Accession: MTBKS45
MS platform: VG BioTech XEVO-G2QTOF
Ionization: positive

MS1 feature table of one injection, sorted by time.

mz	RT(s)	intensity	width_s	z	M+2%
170.097	719	4.7e2	4	-	-
251.186	719	3.0e2	1	-	-
429.239	719	6.2e2	4	-	-
287.168	719	4.9e2	1	-	-
234.019	719	4.6e2	4	-	-
217.111	719	3.2e2	1	-	-
233.080	719	4.8e2	0	-	-
419.315	719	5.8e2	2	-	-
359.238	719	2.9e2	1	-	-
182.192	720	4.7e2	4	-	-
289.145	720	4.7e2	1	-	-
419.309	720	3.6e2	1	-	-
217.105	720	5.1e2	4	-	-
233.082	720	4.4e2	1	-	-
149.024	720	3.1e2	1	-	-
187.131	720	2.7e2	2	-	-
229.143	720	6.1e2	3	-	-
231.100	720	4.6e2	2	-	-
234.025	720	4.0e2	1	-	-
130.160	720	3.8e2	1	-	-
415.283	720	2.8e2	1	-	-
112.087	721	3.9e2	1	-	-
429.246	721	3.0e2	2	-	-
368.300	721	3.5e2	1	-	-
158.097	721	3.2e2	2	-	-
429.233	721	2.9e2	1	-	-
139.915	721	3.1e2	1	-	-
173.078	721	2.8e2	6	-	-
419.318	721	5.7e2	1	1	-
429.238	722	3.8e2	2	-	-
207.160	722	2.8e2	1	-	-
174.125	722	2.8e2	1	-	-
251.186	722	2.8e2	1	-	-
354.287	723	3.6e2	0	-	-
104.107	723	3.6e2	1	-	-
422.308	723	3.2e2	1	-	-
170.094	723	3.4e2	2	-	-
340.347	723	3.5e2	1	-	-
196.062	723	3.2e2	2	-	-
234.021	723	4.6e2	2	-	-
250.179	723	3.1e2	1	-	-
509.323	724	2.7e2	1	-	-
130.160	724	3.4e2	1	-	-
233.078	724	3.8e2	2	-	-
441.306	724	3.1e2	1	-	-
231.100	724	3.6e2	1	-	-
158.097	724	3.4e2	2	-	-
321.318	724	3.3e2	1	-	-
228.196	724	4.1e2	1	-	-
102.127	724	3.3e2	2	-	-
251.190	724	3.1e2	1	-	-
289.138	724	3.0e2	1	-	-
229.140	724	4.8e2	2	-	-
419.312	724	3.1e2	2	-	-
215.127	725	6.4e2	4	1	-
266.152	725	4.0e2	2	-	-
171.149	725	5.1e2	2	-	-
249.207	725	4.7e2	2	-	-
419.317	725	3.3e2	1	-	-
245.114	725	6.6e2	1	-	-
196.064	725	3.2e2	5	-	-
359.239	725	2.8e2	1	-	-
368.297	726	3.0e2	2	-	-
139.918	726	3.0e2	1	-	-
187.126	726	3.6e2	1	-	-
231.100	726	3.1e2	1	-	-
149.023	726	2.8e2	2	-	-
233.074	726	2.7e2	1	-	-
217.108	726	5.5e2	1	-	-
591.389	726	2.9e2	1	-	-
234.021	727	4.4e2	2	-	-
375.218	727	5.1e2	1	-	-
457.276	727	2.7e2	3	-	-
170.099	727	4.7e2	1	-	-
429.240	727	5.6e2	5	-	-
104.108	727	2.9e2	4	-	-
215.124	728	4.4e2	2	-	-
187.127	728	3.1e2	0	-	-
457.265	728	2.8e2	1	-	-
233.081	728	4.7e2	2	-	-
705.132	728	3.0e2	1	-	-
234.016	728	3.3e2	2	-	-
359.239	728	3.0e2	1	-	-
354.285	728	3.4e2	5	-	-
245.116	728	5.6e2	1	-	-
231.100	728	4.7e2	3	-	-
684.198	728	3.0e2	1	-	-
327.193	729	3.0e2	1	-	-
102.127	729	2.9e2	1	-	-
139.915	729	4.0e2	3	-	-
359.244	729	2.9e2	1	-	-
705.134	729	4.0e2	3	-	-
706.140	730	3.2e2	2	1	-
368.308	730	3.1e2	1	-	-
698.216	730	4.0e2	1	1	-
245.115	730	5.4e2	1	-	-
233.077	730	5.2e2	1	-	-
174.125	730	3.1e2	1	-	-
339.348	730	2.9e2	1	-	-
317.139	730	2.8e2	2	-	-
289.147	730	3.2e2	3	-	-
684.206	731	5.2e2	1	-	-
287.159	731	6.2e2	1	-	-
327.197	731	3.3e2	1	-	-
429.246	731	4.2e2	2	-	-
368.294	731	3.0e2	2	-	-
115.087	731	2.7e2	1	-	-
245.113	731	5.9e2	1	-	-
698.214	731	3.4e2	2	-	-
158.097	731	3.7e2	1	-	-
174.134	731	3.4e2	1	-	-
173.080	731	2.8e2	2	-	-
217.105	731	4.0e2	1	-	-
698.228	731	3.0e2	2	-	-
368.300	732	3.6e2	1	-	-
705.139	732	3.1e2	2	-	-
233.081	732	4.7e2	1	-	-
231.099	732	3.3e2	1	-	-
375.220	732	5.0e2	1	-	-
234.019	732	3.9e2	2	-	-
459.312	732	2.6e2	1	-	-
280.247	733	2.9e2	1	-	-
217.102	733	5.5e2	1	-	-
217.106	733	5.5e2	1	-	-
422.307	733	2.8e2	1	-	-
234.024	733	3.7e2	1	-	-
359.244	733	3.4e2	2	-	-
232.017	733	2.9e2	1	-	-
173.080	733	2.7e2	1	-	-
338.341	733	4.1e2	3	-	-
146.983	734	5.4e2	1	-	-
249.208	734	3.9e2	1	-	-
139.915	734	3.3e2	2	-	-
174.128	734	5.8e2	8	-	-
231.102	734	3.8e2	1	-	-
170.098	734	4.8e2	5	-	-
289.141	734	4.1e2	5	-	-
173.078	734	3.7e2	1	-	-
217.102	734	3.4e2	2	-	-
187.127	734	2.9e2	2	-	-
368.305	735	3.8e2	3	-	-
233.079	736	5.8e2	7	-	-
146.980	736	5.6e2	5	-	-
196.064	736	3.9e2	3	-	-
234.017	736	3.5e2	2	-	-
104.107	737	3.2e2	6	-	-
289.145	737	3.6e2	1	-	-
375.213	737	6.4e2	4	-	-
182.189	737	4.7e2	1	-	-
375.223	737	3.5e2	1	-	-
130.159	738	4.5e2	2	-	-
249.206	738	4.3e2	4	-	-
170.095	738	3.0e2	1	-	-
368.301	738	3.8e2	2	-	-
547.362	738	2.6e2	1	-	-
231.103	738	5.1e2	1	1	-
429.239	738	6.3e2	8	1	-
217.109	738	5.0e2	1	-	-
182.191	738	5.4e2	4	-	-
112.089	738	2.8e2	1	-	-
338.346	738	2.8e2	3	-	-
215.126	739	5.5e2	3	-	-
229.144	739	6.3e2	1	-	-
215.133	739	2.9e2	2	-	-
375.216	739	6.1e2	1	-	-
391.284	739	4.1e2	1	-	-
233.079	740	4.0e2	1	-	-
173.078	740	2.7e2	2	-	-
289.143	740	5.4e2	1	-	-
249.206	740	3.3e2	2	-	-
196.063	740	2.8e2	3	-	-
371.259	740	2.7e2	1	-	-
338.341	740	3.3e2	2	-	-
174.125	740	4.5e2	2	-	-
422.302	740	3.0e2	1	-	-
171.150	740	5.0e2	4	-	-
139.915	740	4.1e2	2	-	-
149.932	740	2.8e2	1	-	-
375.211	741	5.4e2	3	-	-
368.297	741	4.3e2	1	-	-
289.146	741	3.5e2	1	-	-
233.084	741	2.8e2	1	-	-
233.075	741	3.1e2	1	-	-
170.096	741	3.8e2	2	-	-
626.201	741	3.6e2	3	-	-
234.019	741	4.3e2	3	-	-
289.143	741	3.0e2	1	-	-
633.114	742	5.5e2	3	-	-
422.299	742	2.7e2	1	-	-
612.182	742	5.8e2	2	1	29
354.289	742	3.5e2	1	-	-
634.118	742	3.0e2	1	-	-
104.107	742	3.8e2	3	-	-
170.097	742	4.2e2	2	-	-
422.305	742	2.6e2	1	-	-
611.186	743	5.8e2	2	-	-
231.101	743	4.1e2	2	1	-
217.108	743	3.9e2	2	-	-
173.080	743	3.0e2	1	-	-
229.140	743	4.3e2	1	-	-
289.141	743	5.0e2	1	-	-
368.301	743	3.6e2	2	-	-
112.086	743	3.2e2	2	-	-
158.096	744	3.2e2	3	-	-
368.296	744	3.5e2	1	-	-
102.090	744	2.8e2	3	-	-
273.172	744	5.3e2	1	-	-
249.208	744	4.3e2	3	-	-
338.341	744	3.3e2	3	1	-
187.128	744	3.1e2	2	-	-
625.199	744	3.8e2	1	-	-
231.101	744	3.9e2	1	-	-
102.127	744	3.2e2	3	-	-
139.914	744	3.2e2	3	-	-
327.191	744	2.6e2	1	-	-
429.241	745	6.0e2	2	-	-
251.184	745	2.8e2	0	-	-
234.015	745	2.8e2	2	-	-
112.088	745	4.5e2	1	-	-
611.178	745	3.4e2	1	-	-
158.097	746	3.7e2	3	-	-
422.302	746	3.6e2	1	-	-
257.141	746	2.6e2	1	-	-
182.191	746	4.6e2	1	-	-
234.020	746	3.9e2	3	-	-
102.127	746	2.8e2	1	-	-
368.300	746	2.8e2	1	-	-
279.100	746	4.4e2	0	-	-
249.205	746	3.7e2	2	-	-
422.299	746	3.2e2	1	-	-
217.104	747	4.3e2	1	-	-
130.160	747	2.7e2	1	-	-
101.070	747	5.8e2	1	-	-
289.143	747	4.5e2	1	-	-
231.099	748	4.5e2	2	-	-
272.190	748	3.0e2	1	-	-
233.080	748	5.5e2	4	-	-
429.238	748	5.4e2	3	-	-
139.916	748	3.3e2	2	-	-
102.128	748	4.0e2	2	-	-
327.191	748	2.9e2	0	-	-
279.090	748	6.5e2	1	-	-
130.160	748	3.3e2	1	-	-
231.102	749	3.3e2	2	-	-
232.016	749	3.0e2	2	-	-
182.193	749	3.3e2	1	-	-
233.086	749	3.9e2	1	-	-
171.148	749	3.8e2	1	-	-
217.103	749	5.3e2	0	-	-
371.260	749	2.8e2	1	-	-
289.145	750	3.8e2	2	-	-
368.306	750	3.5e2	1	-	-
171.150	750	4.6e2	7	-	-
429.242	750	6.5e2	3	-	-
217.108	750	4.1e2	2	-	-
245.112	751	5.4e2	1	-	-
233.079	751	4.9e2	1	-	-
249.206	751	3.9e2	1	-	-
232.017	751	3.1e2	2	-	-
171.150	751	4.7e2	3	-	-
196.066	751	2.8e2	1	-	-
139.914	752	3.3e2	2	-	-
234.022	752	3.2e2	2	-	-
217.104	752	5.0e2	4	-	-
368.307	752	3.5e2	1	-	-
245.112	752	6.5e2	1	-	-
289.145	752	5.1e2	2	-	-
174.128	752	6.2e2	2	-	-
217.108	752	3.8e2	1	-	-
130.160	752	3.7e2	2	-	-
249.209	753	3.5e2	4	-	-
187.126	753	2.9e2	3	-	-
112.087	753	3.7e2	1	-	-
196.064	753	2.9e2	1	-	-
375.215	753	6.3e2	3	-	-
233.080	753	6.0e2	2	-	-
170.098	754	4.1e2	2	-	-
245.118	754	6.5e2	2	-	-
236.026	754	3.7e2	1	-	-
368.300	754	4.1e2	4	-	-
217.107	754	5.0e2	2	-	-
104.107	754	4.4e2	3	-	-
173.081	754	3.1e2	1	-	-
105.954	755	5.6e2	2	-	-
162.991	755	3.0e2	2	-	-
279.099	755	5.6e2	1	-	-
238.026	755	2.8e2	3	-	-
130.160	755	5.1e2	2	-	-
130.157	755	5.1e2	1	-	-
206.018	755	4.6e2	1	-	-
338.344	755	3.2e2	2	-	-
170.096	755	3.1e2	2	-	-
465.338	755	2.6e2	1	-	-
171.149	755	4.5e2	1	-	-
233.082	755	3.5e2	1	-	-
196.065	755	2.7e2	1	-	-
145.985	755	3.8e2	2	-	-
280.250	756	2.9e2	1	-	-
249.206	756	3.6e2	1	-	-
174.129	756	4.0e2	2	-	-
465.331	756	4.3e2	1	-	-
485.296	756	3.9e2	2	-	-
139.915	756	3.2e2	2	-	-
206.020	756	3.0e2	1	-	-
359.239	757	2.8e2	2	-	-
171.150	757	3.3e2	1	-	-
170.095	757	3.6e2	2	-	-
217.106	757	4.9e2	3	-	-
429.236	757	4.3e2	1	-	-
375.211	757	4.2e2	1	-	-
234.011	757	4.4e2	1	-	-
233.082	758	3.0e2	1	-	-
215.127	758	5.8e2	6	-	-
289.146	758	2.6e2	1	-	-
233.075	758	3.5e2	1	-	-
139.912	758	3.4e2	1	-	-
359.242	758	4.2e2	1	-	-
217.104	758	4.0e2	4	-	-
173.079	758	3.4e2	3	-	-
232.012	759	3.4e2	1	-	-
359.236	759	2.8e2	1	-	-
139.914	759	3.7e2	3	-	-
443.330	759	2.6e2	1	-	-
413.268	759	3.5e2	1	-	-
422.307	759	2.6e2	2	-	-
233.080	759	3.4e2	1	-	-
245.114	759	4.5e2	2	-	-
206.887	760	4.1e2	1	-	-
289.141	760	3.1e2	3	-	-
158.097	760	3.9e2	2	-	-
234.022	760	2.9e2	0	-	-
359.242	760	2.9e2	2	-	-
327.196	760	2.8e2	1	-	-
233.083	761	4.6e2	1	-	-
258.899	761	3.1e2	1	-	-
231.102	761	4.3e2	1	-	-
368.311	761	2.6e2	1	-	-
234.018	761	2.8e2	1	-	-
274.874	761	6.1e2	3	-	-
249.204	762	4.1e2	2	-	-
101.071	762	6.0e2	1	-	-
206.889	762	5.9e2	1	-	-
429.248	762	5.1e2	0	-	-
327.197	762	3.2e2	1	-	-
338.342	762	2.8e2	2	-	-
375.219	763	4.1e2	1	-	-
231.102	763	3.3e2	1	-	-
289.146	763	2.6e2	2	-	-
124.925	763	2.8e2	1	-	-
249.208	763	4.5e2	0	-	-
190.911	763	5.3e2	4	-	-
289.142	763	4.3e2	0	-	-
171.148	763	3.4e2	2	-	-
174.129	763	3.2e2	4	-	-
245.116	764	6.5e2	3	-	-
290.847	764	6.3e2	1	-	-
249.205	764	5.5e2	1	-	-
233.082	764	3.2e2	1	-	-
238.206	764	2.8e2	2	-	-
170.098	764	3.5e2	4	-	-
338.341	764	2.6e2	1	-	-
422.301	764	2.9e2	2	-	-
258.901	765	2.8e2	4	-	-
245.113	765	5.2e2	1	-	-
215.126	765	4.4e2	1	-	-
764.540	765	2.7e2	1	-	-
408.374	765	2.6e2	1	-	-
273.169	765	4.8e2	2	-	-
171.151	765	4.2e2	2	-	-
217.105	765	2.6e2	1	-	-
287.164	765	6.5e2	0	-	-
750.512	765	2.9e2	2	1	-
289.143	765	4.0e2	3	-	-
422.307	765	3.5e2	2	-	-
174.124	765	4.0e2	1	-	-
238.199	765	2.7e2	1	-	-
391.283	765	2.9e2	2	-	-
190.913	765	4.0e2	1	-	-
233.082	765	3.2e2	1	-	-
187.128	765	3.0e2	1	-	-
170.094	765	2.8e2	1	-	-
231.098	766	3.7e2	4	-	-
694.492	766	3.1e2	0	1	-
422.298	766	2.9e2	1	-	-
368.303	766	6.2e2	3	-	-
245.119	766	4.9e2	1	-	-
273.173	766	3.9e2	1	-	-
174.129	766	3.6e2	1	-	-
176.875	766	2.6e2	1	-	-
280.248	766	4.6e2	1	-	-
249.207	766	5.9e2	1	-	-
238.202	766	2.8e2	1	-	-
287.160	766	5.0e2	1	-	-
408.367	766	2.9e2	1	-	-
243.886	767	4.2e2	1	-	-
145.982	767	3.2e2	1	-	-
195.122	767	5.9e2	1	-	-
103.957	767	5.3e2	1	-	-
182.023	767	5.1e2	0	-	-
125.972	767	4.8e2	1	-	-
